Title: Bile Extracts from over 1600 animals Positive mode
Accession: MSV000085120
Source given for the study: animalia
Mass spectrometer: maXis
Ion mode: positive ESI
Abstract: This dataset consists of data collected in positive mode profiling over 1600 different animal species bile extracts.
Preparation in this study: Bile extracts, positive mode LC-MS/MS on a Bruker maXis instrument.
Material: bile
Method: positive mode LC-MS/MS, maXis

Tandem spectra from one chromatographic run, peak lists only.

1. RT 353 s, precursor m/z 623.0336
125.9900 5
289.9434 4
331.9541 13
351.9578 9
373.9667 5
393.9692 24
413.9765 15
415.9649 13
455.9862 22
457.9829 6
475.9962 25
477.9894 37
478.9803 6
540.0060 100
541.0118 13
558.0172 27
559.0142 5
623.0333 95

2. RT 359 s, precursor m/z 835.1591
346.0514 4
355.0544 9
364.0600 32
365.0637 3
373.0665 20
509.0855 100
509.5872 60
510.0887 18
510.5880 5
511.0874 3
512.0891 2
518.0919 42
518.5925 26
519.0938 8
519.5921 3
527.0981 2
529.6013 7
530.0999 4

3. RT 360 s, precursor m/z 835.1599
184.0732 4
346.0523 5
355.0547 9
364.0606 43
365.0612 6
373.0665 24
374.0727 3
376.0688 3
509.0856 100
509.5868 61
510.0885 20
510.5918 5
512.0850 3
518.0927 41
518.5969 27
519.0956 8
529.5974 8
530.1046 6

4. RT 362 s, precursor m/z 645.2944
301.2118 33
302.2165 5
319.2220 100
320.2247 19
321.2268 3
349.0582 74
350.0619 14
351.1620 3
367.0662 3

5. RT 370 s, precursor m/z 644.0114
111.0812 5
184.0711 9
199.0954 5
215.1269 5
309.1796 5
315.1963 6
317.2086 100
318.2073 38
319.2258 19
321.2369 11
349.0511 19
355.2644 5
509.2908 5
521.2680 5

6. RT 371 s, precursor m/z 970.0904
317.2046 5
339.1969 5
348.9605 5
349.0579 100
350.0616 15
359.0096 4
367.0308 4
391.0866 4
420.2894 4
426.1597 4
544.2537 4
644.0162 28
644.9962 5
930.3438 4

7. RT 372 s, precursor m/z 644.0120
184.0229 9
226.9489 5
317.1254 7
317.2087 100
318.2104 31
319.2236 18
334.8820 5
349.0704 6
391.1242 5
506.0556 6
644.0206 9

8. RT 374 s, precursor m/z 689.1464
339.1876 6
348.9917 4
349.0568 66
349.2042 3
349.2353 9
349.2681 3
350.0717 9
351.1738 2
363.0756 100
364.0818 21
365.1291 17
365.1898 2
366.1336 4
367.0654 3
369.1858 3
381.0818 5

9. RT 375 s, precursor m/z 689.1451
107.0857 10
135.0050 11
327.2132 7
339.1889 8
340.2623 7
349.0594 84
349.2289 7
350.0594 19
363.0743 100
364.0402 8
364.0763 30
365.0795 11
365.1360 42
365.2546 9
366.1378 8
369.1862 8
371.1684 9
555.1117 8

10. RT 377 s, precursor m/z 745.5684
109.1010 8
184.0654 9
189.1167 9
259.1849 9
259.2062 12
277.2162 100
278.2112 13
295.2258 55
321.1430 8
339.1947 10
367.2090 9
369.1925 9
379.3032 7
397.3005 15
419.1908 9
421.2274 22
422.2289 14
709.5640 7

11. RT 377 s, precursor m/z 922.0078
135.0057 14
184.0807 6
206.0612 6
339.1952 14
457.0942 6
487.2826 7
593.1331 7
627.4082 7
922.0087 100

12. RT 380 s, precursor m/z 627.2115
301.1397 100
302.1435 18
303.1424 4
349.0565 16
350.0613 3
624.0283 3
